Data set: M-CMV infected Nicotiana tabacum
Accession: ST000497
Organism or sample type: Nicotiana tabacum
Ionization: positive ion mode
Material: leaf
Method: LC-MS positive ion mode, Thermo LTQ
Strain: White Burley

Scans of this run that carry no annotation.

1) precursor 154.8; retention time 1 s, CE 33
strong (>30%): 135.9 136.9
medium (5-30%): 108.2 109.0 110.0 138.0 155.0
weak (<5%): 80.9 95.0 98.9 111.0 121.9 122.8 125.9 127.1

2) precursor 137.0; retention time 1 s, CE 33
strong (>30%): 118.8
weak (<5%): 136.8

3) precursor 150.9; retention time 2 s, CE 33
strong (>30%): 123.1 132.8
medium (5-30%): 122.1 131.8 150.9
weak (<5%): 88.8 106.9 109.0 118.0 131.2

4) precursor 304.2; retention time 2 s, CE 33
strong (>30%): 287.0
medium (5-30%): 199.1 286.1
weak (<5%): 285.3

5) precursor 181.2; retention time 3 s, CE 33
strong (>30%): 133.0 133.9 135.0
medium (5-30%): 162.0 163.0 164.1
weak (<5%): 132.1 136.1 160.9

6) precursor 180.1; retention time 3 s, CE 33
strong (>30%): 133.1 134.0 163.0
medium (5-30%): 132.1 135.2 146.9 160.9 162.1
weak (<5%): 123.1 150.9 180.0

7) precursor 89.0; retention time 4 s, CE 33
strong (>30%): 88.9
medium (5-30%): 60.8
weak (<5%): 71.0

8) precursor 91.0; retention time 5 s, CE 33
strong (>30%): 90.9
medium (5-30%): 72.8
weak (<5%): 60.8 61.9

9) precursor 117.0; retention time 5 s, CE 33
strong (>30%): 60.9 83.9 98.9 117.1
medium (5-30%): 70.0 70.9 71.8 74.0 74.9 84.9 87.9 88.9 97.9 99.9
weak (<5%): 58.8 60.0 68.9 72.9 86.9

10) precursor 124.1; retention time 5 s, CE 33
strong (>30%): 107.0 124.0
medium (5-30%): 67.9
weak (<5%): 79.0 94.9 105.9

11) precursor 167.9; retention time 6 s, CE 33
strong (>30%): 149.8 151.1
medium (5-30%): 121.0 122.0 135.0 139.1 140.1 148.9
weak (<5%): 106.9 122.9 125.0 131.0 168.0

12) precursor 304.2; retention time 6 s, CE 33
strong (>30%): 287.1
medium (5-30%): 199.1 286.4
weak (<5%): 111.0 285.6

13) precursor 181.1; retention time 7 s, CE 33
strong (>30%): 132.9 133.9 163.1
medium (5-30%): 135.0 162.2
weak (<5%): 132.0 136.1 161.2 164.1

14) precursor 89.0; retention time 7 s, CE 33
strong (>30%): 88.8
medium (5-30%): 60.9

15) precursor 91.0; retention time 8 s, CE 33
strong (>30%): 90.9
medium (5-30%): 72.9
weak (<5%): 60.9 61.8

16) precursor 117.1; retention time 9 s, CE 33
strong (>30%): 60.8 83.9 98.9 117.0
medium (5-30%): 70.0 71.0 71.9 74.0 84.9 87.7 88.8 97.9 99.9
weak (<5%): 56.9 58.9 69.0 72.8 75.0

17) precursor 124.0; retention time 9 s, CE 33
strong (>30%): 107.0 123.9
medium (5-30%): 67.8 106.0
weak (<5%): 78.9 95.0

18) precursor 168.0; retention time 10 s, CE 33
strong (>30%): 120.9 149.0 150.0 151.0
medium (5-30%): 121.9 134.8 139.0 140.1
weak (<5%): 107.0 123.0 131.0 131.9 168.0

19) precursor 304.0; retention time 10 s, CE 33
strong (>30%): 286.8
medium (5-30%): 199.2 286.0
weak (<5%): 111.0 198.5

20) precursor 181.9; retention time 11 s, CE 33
strong (>30%): 133.0 134.0 135.1
medium (5-30%): 136.0 163.0 163.9
weak (<5%): 160.9 161.9 165.0

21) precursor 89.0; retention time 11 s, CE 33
strong (>30%): 88.9
medium (5-30%): 60.9

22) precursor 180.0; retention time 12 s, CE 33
strong (>30%): 132.9 134.1 163.0
medium (5-30%): 122.8 132.1 135.1 151.0 160.9 162.1
weak (<5%): 146.9 152.1 180.0

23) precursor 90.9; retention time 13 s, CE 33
strong (>30%): 91.0
medium (5-30%): 72.9
weak (<5%): 60.7 61.9 71.9 74.9

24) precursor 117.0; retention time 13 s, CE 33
strong (>30%): 60.8 83.8 99.1 117.0
medium (5-30%): 69.9 71.9 73.8 74.9 84.9 87.9 89.0 97.9 100.0
weak (<5%): 56.9 58.8 68.8 70.9

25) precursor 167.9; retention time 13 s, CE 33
strong (>30%): 120.9 149.9 151.0
medium (5-30%): 121.9 138.9 140.0 148.9
weak (<5%): 123.0 125.1 131.0 131.9 134.9 167.9

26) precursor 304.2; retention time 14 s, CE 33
strong (>30%): 287.0
medium (5-30%): 199.2 286.3

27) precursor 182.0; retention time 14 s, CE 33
strong (>30%): 133.1 134.1 135.0
medium (5-30%): 136.1 163.1 163.9
weak (<5%): 161.0 162.0 165.0

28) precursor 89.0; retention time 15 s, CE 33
strong (>30%): 88.9
medium (5-30%): 60.9
weak (<5%): 71.0

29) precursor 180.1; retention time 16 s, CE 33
strong (>30%): 133.0 134.1 163.0
medium (5-30%): 131.9 135.0 160.9 162.0
weak (<5%): 123.0 146.9 151.0 152.0 180.1

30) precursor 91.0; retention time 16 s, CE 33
strong (>30%): 91.0
medium (5-30%): 72.7
weak (<5%): 61.8 74.0

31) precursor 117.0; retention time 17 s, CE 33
strong (>30%): 60.8 84.0 98.9 117.0
medium (5-30%): 68.8 69.9 71.8 72.8 74.0 74.9 84.9 88.0 89.0 97.9 100.0
weak (<5%): 58.9 60.0 70.9 86.1 87.0

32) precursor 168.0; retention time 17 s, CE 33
strong (>30%): 120.9 149.0 149.8 151.0
medium (5-30%): 122.0 123.0 135.1 139.0 140.0
weak (<5%): 84.0 96.9 110.9 131.1 132.0 136.0 141.1 167.9

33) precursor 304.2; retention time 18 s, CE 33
strong (>30%): 286.9
medium (5-30%): 199.1

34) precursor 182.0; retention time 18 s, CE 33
strong (>30%): 133.1 134.0 135.0
medium (5-30%): 136.0 163.0 163.9
weak (<5%): 162.0 165.0

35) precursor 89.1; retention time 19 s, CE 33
strong (>30%): 88.9
medium (5-30%): 60.8

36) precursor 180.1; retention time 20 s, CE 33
strong (>30%): 132.9 133.9 163.0
medium (5-30%): 132.0 135.1 161.0 162.1
weak (<5%): 123.0 146.9 151.2 180.0

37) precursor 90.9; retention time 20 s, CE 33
strong (>30%): 91.0
medium (5-30%): 72.8
weak (<5%): 60.9 61.8

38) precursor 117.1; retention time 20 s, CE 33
strong (>30%): 60.9 83.9 98.9 117.0
medium (5-30%): 70.1 72.0 73.9 74.9 84.8 87.8 89.0 97.8 99.9
weak (<5%): 55.8 58.9 69.0 71.0 86.9

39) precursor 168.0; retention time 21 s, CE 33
strong (>30%): 149.9 150.9
medium (5-30%): 121.0 122.0 123.0 138.9 140.0 149.0
weak (<5%): 106.8 131.1 131.9 134.9 168.0

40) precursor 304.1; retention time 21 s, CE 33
strong (>30%): 287.0
medium (5-30%): 199.1 286.3

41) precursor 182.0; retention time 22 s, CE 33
strong (>30%): 133.0 134.0 135.1
medium (5-30%): 163.2 164.0
weak (<5%): 136.0 161.0 161.9 165.1

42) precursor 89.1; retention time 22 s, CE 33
strong (>30%): 88.9
medium (5-30%): 60.9

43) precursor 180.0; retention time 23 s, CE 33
strong (>30%): 133.1 134.0 163.0
medium (5-30%): 132.1 135.0 150.9 161.0 162.1
weak (<5%): 123.0 146.9 152.1 180.1

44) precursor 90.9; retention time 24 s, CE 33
strong (>30%): 90.9
medium (5-30%): 72.8
weak (<5%): 60.9 62.0 62.8

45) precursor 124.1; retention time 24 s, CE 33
strong (>30%): 106.8 123.9
weak (<5%): 67.9 95.1

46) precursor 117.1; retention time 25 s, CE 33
strong (>30%): 60.7 83.9 98.9 117.0
medium (5-30%): 69.9 70.9 72.0 72.8 73.8 74.9 85.0 88.0 88.9 98.0 100.0
weak (<5%): 55.9 68.9 86.9

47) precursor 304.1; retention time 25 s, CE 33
strong (>30%): 286.8
medium (5-30%): 199.0 286.2
weak (<5%): 111.1 285.4

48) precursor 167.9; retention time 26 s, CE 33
strong (>30%): 121.0 149.1 150.0 151.0
medium (5-30%): 122.0 123.0 134.9 139.0 140.1 167.9
weak (<5%): 84.9 107.1 108.9 124.0 124.8 129.8 131.0 131.9

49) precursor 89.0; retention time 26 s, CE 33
strong (>30%): 88.9
medium (5-30%): 60.8
weak (<5%): 70.9

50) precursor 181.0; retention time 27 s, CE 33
strong (>30%): 133.0 134.0 163.0
medium (5-30%): 135.0 162.1
weak (<5%): 132.0 149.1 161.1 164.1

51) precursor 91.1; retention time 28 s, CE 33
strong (>30%): 90.9
medium (5-30%): 72.8
weak (<5%): 61.9 62.9

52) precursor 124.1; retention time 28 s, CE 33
strong (>30%): 107.0 123.9
medium (5-30%): 67.8
weak (<5%): 94.9 106.0

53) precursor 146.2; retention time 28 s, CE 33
strong (>30%): 71.9 129.1
medium (5-30%): 75.0 112.0 146.0
weak (<5%): 57.8 127.0

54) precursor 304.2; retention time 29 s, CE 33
strong (>30%): 286.8
medium (5-30%): 199.0

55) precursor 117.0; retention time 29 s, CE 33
strong (>30%): 60.8 83.9 98.8 117.0
medium (5-30%): 69.9 72.0 73.8 74.9 84.9 87.9 88.9 98.1 100.0
weak (<5%): 59.0 68.8 71.1 72.9 87.0

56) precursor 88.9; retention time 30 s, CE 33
strong (>30%): 88.8
medium (5-30%): 60.8
weak (<5%): 70.9

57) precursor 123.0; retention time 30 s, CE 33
strong (>30%): 105.0 122.9
medium (5-30%): 104.4
weak (<5%): 78.9 95.0

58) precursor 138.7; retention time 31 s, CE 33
strong (>30%): 120.9 139.1
medium (5-30%): 68.8 92.9 94.9 110.9 119.9 129.4
weak (<5%): 81.0 82.3 94.0 96.9 100.8 110.0 122.1

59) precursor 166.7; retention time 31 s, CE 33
strong (>30%): 148.7
medium (5-30%): 121.1 134.9 166.9
weak (<5%): 123.1 138.5 139.1

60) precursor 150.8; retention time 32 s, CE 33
strong (>30%): 132.8
medium (5-30%): 123.1 132.1 151.0

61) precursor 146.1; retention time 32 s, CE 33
strong (>30%): 71.9 129.1
medium (5-30%): 75.0 112.0 146.0
weak (<5%): 57.9

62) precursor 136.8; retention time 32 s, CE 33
strong (>30%): 92.9 118.0 137.0
medium (5-30%): 89.8 95.0 108.0 108.9 119.0
weak (<5%): 81.0 88.8 90.9 99.9 103.9 107.0 119.9

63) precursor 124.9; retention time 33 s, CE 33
strong (>30%): 106.9 124.8
medium (5-30%): 81.0 84.9 92.9 97.0
weak (<5%): 114.1 114.9
